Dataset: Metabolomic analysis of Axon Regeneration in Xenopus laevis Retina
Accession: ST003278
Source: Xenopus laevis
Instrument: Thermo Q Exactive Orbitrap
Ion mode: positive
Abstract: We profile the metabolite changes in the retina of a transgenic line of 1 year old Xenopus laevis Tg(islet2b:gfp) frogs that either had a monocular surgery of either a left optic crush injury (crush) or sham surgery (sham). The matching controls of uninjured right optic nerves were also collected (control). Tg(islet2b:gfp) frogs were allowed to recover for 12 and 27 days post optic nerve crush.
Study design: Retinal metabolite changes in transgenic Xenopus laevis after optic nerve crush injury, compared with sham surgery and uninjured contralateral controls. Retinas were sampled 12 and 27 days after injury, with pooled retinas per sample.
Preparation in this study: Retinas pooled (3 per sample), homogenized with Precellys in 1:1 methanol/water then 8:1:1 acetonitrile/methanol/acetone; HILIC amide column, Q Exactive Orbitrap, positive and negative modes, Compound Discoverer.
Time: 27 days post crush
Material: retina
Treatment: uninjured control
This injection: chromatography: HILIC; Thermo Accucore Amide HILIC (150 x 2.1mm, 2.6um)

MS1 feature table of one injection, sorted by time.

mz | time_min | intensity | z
218.1898 | 3.10 | 2.2e5 | -
114.1278 | 3.10 | 2.1e5 | -
155.1175 | 3.10 | 2.1e5 | -
268.2110 | 3.10 | 2.1e5 | -
250.2007 | 3.10 | 2.0e5 | -
192.1743 | 3.10 | 1.9e5 | -
106.0864 | 3.10 | 1.9e5 | -
222.1694 | 3.10 | 1.9e5 | -
608.3834 | 3.10 | 1.9e5 | -
378.2415 | 3.10 | 1.9e5 | 1
838.5364 | 3.10 | 1.9e5 | 1
296.2424 | 3.10 | 1.8e5 | -
310.2213 | 3.10 | 1.8e5 | -
82.0530 | 3.10 | 1.7e5 | -
251.1847 | 3.10 | 1.6e5 | -
444.3307 | 3.10 | 1.6e5 | -
621.4385 | 3.10 | 1.6e5 | -
522.3179 | 3.10 | 1.6e5 | -
183.1852 | 3.10 | 1.5e5 | -
195.0985 | 3.10 | 1.5e5 | -
90.0917 | 3.10 | 1.4e5 | -
97.0399 | 3.10 | 1.4e5 | -
101.1076 | 3.10 | 1.4e5 | -
102.0552 | 3.10 | 1.4e5 | -
71.0820 | 3.10 | 1.4e5 | -
326.2527 | 3.10 | 1.3e5 | -
327.3805 | 3.10 | 1.3e5 | -
229.2714 | 3.10 | 1.3e5 | -
207.1851 | 3.10 | 1.3e5 | -
372.2581 | 3.10 | 1.2e5 | -
115.1230 | 3.10 | 1.2e5 | -
315.3077 | 3.10 | 1.2e5 | -
286.2926 | 3.10 | 1.2e5 | -
331.1363 | 3.10 | 1.1e5 | -
210.1346 | 3.13 | 1.6e5 | -
236.1501 | 3.13 | 1.5e5 | -
180.0586 | 3.13 | 1.4e5 | -
200.0538 | 3.13 | 1.2e5 | -
167.1540 | 3.15 | 1.0e6 | 1
352.1815 | 3.15 | 9.0e5 | -
346.3094 | 3.15 | 7.6e5 | 1
228.2680 | 3.15 | 7.3e5 | -
348.2094 | 3.15 | 7.1e5 | 1
141.1383 | 3.15 | 6.8e5 | 1
139.1227 | 3.15 | 6.7e5 | -
114.0662 | 3.15 | 6.4e5 | -
282.3149 | 3.15 | 6.1e5 | 1
263.0882 | 3.15 | 5.8e5 | 1
314.3044 | 3.15 | 5.8e5 | -
228.2317 | 3.15 | 5.6e5 | 1
88.1125 | 3.15 | 5.3e5 | -
212.1429 | 3.15 | 5.2e5 | 1
285.2893 | 3.15 | 5.1e5 | -
318.2783 | 3.15 | 4.4e5 | -
205.0790 | 3.15 | 4.2e5 | 1
326.3772 | 3.15 | 4.1e5 | -
118.1227 | 3.15 | 4.0e5 | -
348.3251 | 3.15 | 4.0e5 | 1
620.4351 | 3.15 | 3.9e5 | -
217.1042 | 3.15 | 3.8e5 | -
305.1561 | 3.15 | 3.7e5 | -
256.2628 | 3.15 | 3.7e5 | -
261.1302 | 3.15 | 3.5e5 | -
368.4240 | 3.15 | 3.4e5 | -
273.1665 | 3.15 | 3.3e5 | -
227.1537 | 3.15 | 3.2e5 | -
118.0863 | 3.15 | 3.2e5 | -
195.1488 | 3.15 | 3.1e5 | -
132.1018 | 3.15 | 3.0e5 | -
203.1750 | 3.15 | 3.0e5 | -
79.9902 | 3.15 | 2.9e5 | -
242.2835 | 3.15 | 2.7e5 | 1
320.2938 | 3.15 | 2.7e5 | 1
312.2888 | 3.15 | 2.7e5 | -
488.3568 | 3.15 | 2.6e5 | -
342.3358 | 3.15 | 2.5e5 | -
270.2784 | 3.15 | 2.5e5 | 1
338.2599 | 3.15 | 2.5e5 | 1
178.1586 | 3.15 | 2.4e5 | 1
366.2911 | 3.15 | 2.3e5 | -
169.1695 | 3.15 | 2.3e5 | -
272.2576 | 3.15 | 2.3e5 | -
277.1133 | 3.15 | 2.2e5 | 1
414.3356 | 3.15 | 2.2e5 | 1
241.1693 | 3.15 | 2.1e5 | -
153.1383 | 3.15 | 2.1e5 | -
87.1002 | 3.15 | 2.1e5 | -
159.0274 | 3.15 | 2.0e5 | -
270.3147 | 3.15 | 2.0e5 | 1
349.1822 | 3.15 | 2.0e5 | -
160.1329 | 3.15 | 2.0e5 | -
116.1071 | 3.15 | 1.9e5 | -
127.1229 | 3.15 | 1.9e5 | -
198.1273 | 3.15 | 1.9e5 | -
147.1206 | 3.15 | 1.9e5 | -
155.1442 | 3.15 | 1.8e5 | -
365.1563 | 3.15 | 1.8e5 | -
208.1175 | 3.15 | 1.8e5 | -
328.2320 | 3.15 | 1.8e5 | -
91.0545 | 3.15 | 1.8e5 | -
296.2939 | 3.15 | 1.7e5 | -
374.3406 | 3.15 | 1.7e5 | 1
190.1586 | 3.15 | 1.6e5 | -
566.3438 | 3.15 | 1.6e5 | -
316.3202 | 3.15 | 1.6e5 | -
610.3700 | 3.15 | 1.6e5 | -
131.1622 | 3.15 | 1.5e5 | -
193.1332 | 3.15 | 1.5e5 | -
119.1179 | 3.15 | 1.5e5 | -
337.1454 | 3.15 | 1.4e5 | -
288.2888 | 3.15 | 1.4e5 | -
334.2861 | 3.15 | 1.4e5 | -
371.0913 | 3.15 | 1.4e5 | -
195.1223 | 3.15 | 1.4e5 | -
654.3960 | 3.15 | 1.4e5 | 1
393.2083 | 3.15 | 1.4e5 | -
340.3927 | 3.15 | 1.4e5 | -
144.9819 | 3.15 | 1.4e5 | -
215.1250 | 3.15 | 1.3e5 | -
133.0758 | 3.15 | 1.3e5 | -
204.1742 | 3.15 | 1.3e5 | -
331.2080 | 3.15 | 1.2e5 | -
368.3513 | 3.15 | 1.2e5 | -
321.1301 | 3.15 | 1.2e5 | -
493.3122 | 3.15 | 1.2e5 | -
242.1533 | 3.15 | 1.2e5 | -
597.3386 | 3.15 | 1.2e5 | -
208.1691 | 3.15 | 1.2e5 | -
272.2940 | 3.15 | 1.2e5 | -
270.1843 | 3.15 | 1.2e5 | -
222.1847 | 3.15 | 1.1e5 | -
314.3238 | 3.15 | 1.1e5 | -
409.1824 | 3.15 | 1.1e5 | -
353.1443 | 3.17 | 6.2e5 | 1
520.3313 | 3.17 | 3.8e5 | 1
780.5517 | 3.17 | 2.3e5 | 1
665.4645 | 3.17 | 1.3e5 | -
752.5135 | 3.17 | 1.3e5 | 1
652.4095 | 3.17 | 1.2e5 | -
796.5396 | 3.17 | 1.1e5 | 1
166.0720 | 3.40 | 9.9e5 | 1
105.0425 | 3.40 | 9.0e5 | 1
102.0915 | 3.40 | 8.7e5 | 1
878.5668 | 3.40 | 7.8e5 | 1
182.1033 | 3.40 | 6.8e5 | 1
318.2913 | 3.40 | 6.6e5 | 1
146.1172 | 3.40 | 6.4e5 | 1
113.1074 | 3.40 | 6.0e5 | 1
114.0662 | 3.40 | 4.9e5 | -
95.0607 | 3.40 | 4.1e5 | -
167.1539 | 3.40 | 3.8e5 | 1
228.2680 | 3.40 | 3.5e5 | 1
282.3147 | 3.40 | 2.9e5 | 1
263.0881 | 3.40 | 2.7e5 | 1
87.0920 | 3.40 | 2.6e5 | -
154.0720 | 3.40 | 2.6e5 | -
79.9901 | 3.40 | 2.3e5 | -
88.1124 | 3.40 | 2.1e5 | -
228.2316 | 3.40 | 1.9e5 | -
118.1226 | 3.40 | 1.9e5 | -
414.3354 | 3.40 | 1.7e5 | 1
198.1272 | 3.40 | 1.6e5 | -
118.0862 | 3.40 | 1.5e5 | -
342.3356 | 3.40 | 1.5e5 | 1
124.0868 | 3.40 | 1.5e5 | -
240.1799 | 3.40 | 1.5e5 | -
270.2784 | 3.40 | 1.4e5 | -
368.4240 | 3.40 | 1.4e5 | 1
97.0763 | 3.40 | 1.3e5 | -
852.5511 | 3.40 | 1.3e5 | 1
854.5675 | 3.40 | 1.3e5 | 1
778.5360 | 3.40 | 1.3e5 | 1
209.1643 | 3.40 | 1.3e5 | -
243.1486 | 3.40 | 1.2e5 | -
69.0453 | 3.40 | 1.2e5 | -
189.1382 | 3.40 | 1.1e5 | -
834.5987 | 3.41 | 8.6e5 | 1
348.2094 | 3.41 | 6.6e5 | 1
141.1383 | 3.41 | 6.5e5 | 1
360.3613 | 3.41 | 5.9e5 | 1
130.1589 | 3.41 | 5.8e5 | 1
804.5516 | 3.41 | 5.7e5 | 1
271.2736 | 3.41 | 5.0e5 | 1
125.1072 | 3.41 | 4.9e5 | 1
233.2006 | 3.41 | 4.8e5 | 1
780.5518 | 3.41 | 4.8e5 | 1
272.1848 | 3.41 | 4.7e5 | 1
758.5674 | 3.41 | 4.4e5 | 1
299.3049 | 3.41 | 4.4e5 | 1
285.2892 | 3.41 | 4.4e5 | 1
314.3043 | 3.41 | 4.3e5 | 1
324.1502 | 3.41 | 4.1e5 | 1
313.3203 | 3.41 | 4.0e5 | 1
832.5828 | 3.41 | 3.6e5 | 1
194.1535 | 3.41 | 3.4e5 | 1
352.1814 | 3.41 | 3.3e5 | 1
195.1488 | 3.41 | 3.2e5 | 1
155.1539 | 3.41 | 3.1e5 | 1
139.1227 | 3.41 | 3.1e5 | 1
346.3094 | 3.41 | 2.7e5 | 1
